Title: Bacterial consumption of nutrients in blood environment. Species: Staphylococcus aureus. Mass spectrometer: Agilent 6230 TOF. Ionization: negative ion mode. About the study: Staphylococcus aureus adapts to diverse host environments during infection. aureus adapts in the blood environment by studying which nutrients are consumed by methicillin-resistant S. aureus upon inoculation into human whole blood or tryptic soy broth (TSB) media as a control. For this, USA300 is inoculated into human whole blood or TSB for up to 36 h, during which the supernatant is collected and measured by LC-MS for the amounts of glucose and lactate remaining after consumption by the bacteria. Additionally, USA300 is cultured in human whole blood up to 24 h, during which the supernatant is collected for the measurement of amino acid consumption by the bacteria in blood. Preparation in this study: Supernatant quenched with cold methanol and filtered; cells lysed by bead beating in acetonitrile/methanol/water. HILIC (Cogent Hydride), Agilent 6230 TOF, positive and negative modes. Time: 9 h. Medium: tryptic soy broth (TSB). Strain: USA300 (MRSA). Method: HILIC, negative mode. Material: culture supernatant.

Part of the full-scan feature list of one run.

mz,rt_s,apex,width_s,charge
340.160,694,2.9e4,8,1
312.153,694,2.0e4,5,-
482.253,694,2.0e4,9,-
571.299,694,1.9e4,5,-
504.246,694,1.6e4,8,-
631.354,694,1.4e4,7,-
578.281,694,1.2e4,5,-
427.178,694,1.2e4,6,-
767.448,694,9.2e3,4,-
329.140,694,8.2e3,5,-
572.322,694,8.2e3,12,-
590.306,694,7.9e3,7,-
148.949,694,7.0e3,5,-
579.274,694,6.9e3,4,-
573.296,694,5.5e3,10,-
745.386,694,5.4e3,7,-
432.185,695,4.6e4,9,-
400.176,695,3.6e4,9,1
642.293,695,3.5e4,11,-
459.276,695,3.0e4,5,-
624.280,695,2.9e4,6,-
532.285,695,2.6e4,5,1
602.299,695,2.2e4,6,1
327.065,695,2.1e4,7,-
729.402,695,1.1e4,6,1
678.371,695,9.9e3,4,-
625.293,695,9.1e3,6,-
582.356,695,8.3e3,14,-
627.363,695,8.1e3,5,-
456.279,695,8.1e3,7,-
424.153,695,8.0e3,5,-
302.126,695,7.6e3,5,-
389.036,695,7.0e3,7,-
395.053,695,6.5e3,5,-
476.244,695,6.1e3,8,-
697.411,695,6.0e3,9,-
174.954,696,3.8e4,8,-
810.452,696,2.1e4,10,1
422.150,696,1.9e4,21,-
275.055,696,1.8e4,8,-
628.350,696,1.4e4,12,-
442.261,696,1.3e4,10,-
316.205,696,1.1e4,11,-
486.236,696,1.1e4,6,-
449.175,696,1.1e4,10,-
242.942,696,1.1e4,8,-
665.337,696,8.9e3,5,-
937.525,696,7.7e3,5,-
467.171,696,7.2e3,4,-
427.270,696,6.9e3,5,-
310.150,697,3.9e4,7,1
614.333,697,3.6e4,8,-
367.175,697,3.4e4,7,-
374.069,697,1.8e4,25,-
355.231,697,1.4e4,9,-
343.043,697,1.2e4,8,-
357.139,697,1.0e4,16,-
447.258,697,9.4e3,4,-
616.324,697,9.3e3,6,-
715.379,697,7.6e3,8,-
441.193,697,7.5e3,6,-
754.333,697,5.2e3,4,-
523.265,698,4.1e4,8,1
230.075,698,3.3e4,8,-
203.055,698,3.2e4,8,-
213.084,698,3.0e4,12,-
753.433,698,1.8e4,7,1
416.248,698,1.7e4,13,1
658.361,698,1.6e4,12,1
661.286,698,1.5e4,6,-
615.327,698,1.3e4,12,-
205.053,698,1.0e4,10,-
260.135,698,9.7e3,6,-
491.260,698,8.9e3,13,-
441.201,698,8.5e3,12,-
601.281,698,8.1e3,8,-
277.186,698,8.1e3,7,-
511.132,698,7.5e3,8,-
584.279,698,5.5e3,6,-
529.301,698,5.3e3,8,-
372.223,699,3.1e4,12,-
256.111,699,2.2e4,8,-
521.283,699,2.1e4,13,-
646.309,699,1.8e4,17,1
84.009,699,1.7e4,27,-
471.213,699,1.2e4,6,-
201.123,699,1.2e4,11,-
211.081,699,1.2e4,11,-
129.975,699,1.2e4,15,-
636.403,699,9.2e3,18,-
443.261,699,9.0e3,13,-
243.091,699,7.2e3,12,-
629.352,699,6.8e3,6,-
648.323,699,5.8e3,7,-
832.423,700,2.8e4,8,1
386.239,700,2.5e4,9,-
415.182,700,2.0e4,10,-
375.138,700,1.9e4,16,-
119.946,700,1.8e4,13,-
477.253,700,1.5e4,12,-
